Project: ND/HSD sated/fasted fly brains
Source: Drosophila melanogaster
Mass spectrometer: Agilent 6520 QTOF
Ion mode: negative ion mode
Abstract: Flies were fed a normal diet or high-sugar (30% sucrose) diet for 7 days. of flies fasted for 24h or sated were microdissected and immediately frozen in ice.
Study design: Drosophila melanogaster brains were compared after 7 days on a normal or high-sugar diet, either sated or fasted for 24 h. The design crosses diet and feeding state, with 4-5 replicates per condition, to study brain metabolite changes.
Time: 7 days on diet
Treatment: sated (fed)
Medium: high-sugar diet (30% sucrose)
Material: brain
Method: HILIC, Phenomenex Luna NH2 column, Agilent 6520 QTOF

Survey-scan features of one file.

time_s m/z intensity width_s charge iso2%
71 292.890 1.8e3 30 1 -
75 270.883 1.4e3 10 - -
76 285.050 8.8e2 6 - -
80 288.910 1.4e3 22 - -
80 270.880 1.1e3 10 - -
81 176.981 8.0e2 21 - -
83 417.073 9.0e2 17 - -
83 352.854 9.0e2 26 - -
83 253.018 8.1e2 10 - -
84 176.928 8.6e2 19 - -
85 435.084 1.5e3 14 1 -
86 234.919 9.8e2 7 - -
87 285.046 1.0e3 28 - -
90 248.972 3.4e3 39 - -
93 247.047 1.7e3 23 - -
93 177.041 1.2e3 70 - -
94 261.060 8.7e2 6 - -
94 212.075 8.6e2 24 - -
95 283.264 1.8e3 67 - -
95 653.582 8.4e2 7 - -
95 609.553 8.2e2 7 - -
95 818.487 8.1e2 6 - -
95 254.908 8.0e2 11 - -
96 597.497 1.8e3 5 - -
97 256.237 8.8e2 14 - -
97 610.551 7.9e2 10 - -
98 431.139 3.1e3 11 - -
98 597.510 2.0e3 9 - -
98 568.504 1.0e3 12 - -
98 360.189 8.8e2 6 - -
98 524.274 7.7e2 9 - -
99 210.918 1.5e3 5 - -
99 199.169 1.4e3 28 - -
99 193.053 1.2e3 58 - -
99 297.047 1.2e3 7 - -
99 235.180 1.0e3 15 - -
99 682.300 7.9e2 14 - -
100 447.132 3.4e3 14 1 -
100 424.328 2.1e3 7 1 -
100 596.333 1.8e3 9 1 -
100 630.551 1.2e3 10 - -
100 714.413 1.1e3 11 - -
100 371.066 1.1e3 9 - -
101 366.338 2.5e3 8 1 -
101 653.299 2.4e3 13 - -
101 591.581 2.4e3 8 - -
101 508.475 1.8e3 6 - -
101 592.576 1.7e3 6 - -
101 314.078 1.5e3 13 - -
101 149.009 1.1e3 9 - -
101 507.490 1.1e3 6 - -
101 534.488 1.1e3 6 - -
102 426.358 3.1e3 10 1 -
102 308.295 2.5e3 8 - -
102 628.551 2.2e3 12 - -
102 150.932 1.7e3 18 - -
102 543.460 1.3e3 10 - -
102 432.143 1.0e3 12 - -
102 91.022 8.5e2 10 - -
103 254.247 3.1e3 9 - -
103 366.335 2.7e3 10 1 -
103 544.450 2.5e3 8 1 54
103 186.113 2.2e3 8 - -
103 415.304 2.1e3 9 - -
103 402.313 2.0e3 8 1 -
103 629.550 2.0e3 12 - -
103 570.469 2.0e3 4 - -
103 387.270 2.0e3 4 - -
103 242.175 1.9e3 9 - -
103 637.303 1.4e3 12 1 -
103 396.347 1.4e3 11 - -
103 546.459 1.3e3 9 - -
103 293.227 1.2e3 9 - -
103 316.242 1.2e3 6 - -
103 590.488 7.6e2 32 - -
104 330.219 2.4e3 5 1 -
104 285.099 1.8e3 65 - -
104 338.269 1.6e3 6 - -
104 411.273 1.5e3 8 - -
104 535.361 1.4e3 6 - -
104 417.320 1.3e3 12 - -
104 219.176 1.2e3 7 - -
104 388.277 9.7e2 12 - -
105 332.232 2.8e3 6 - -
105 339.232 2.1e3 10 - -
105 830.604 1.9e3 10 1 -
105 348.227 1.7e3 7 - -
105 334.235 1.2e3 5 - -
105 768.542 1.2e3 34 1 -
105 333.235 1.1e3 6 - -
105 669.162 1.1e3 8 - -
105 675.478 9.1e2 8 - -
106 324.231 1.8e3 9 - -
106 812.542 1.6e3 14 1 -
106 802.563 1.6e3 5 1 -
106 828.569 1.3e3 31 1 -
106 657.458 1.2e3 6 - -
106 374.286 9.6e2 9 - -
106 805.568 9.5e2 20 - -
106 267.106 9.5e2 7 - -
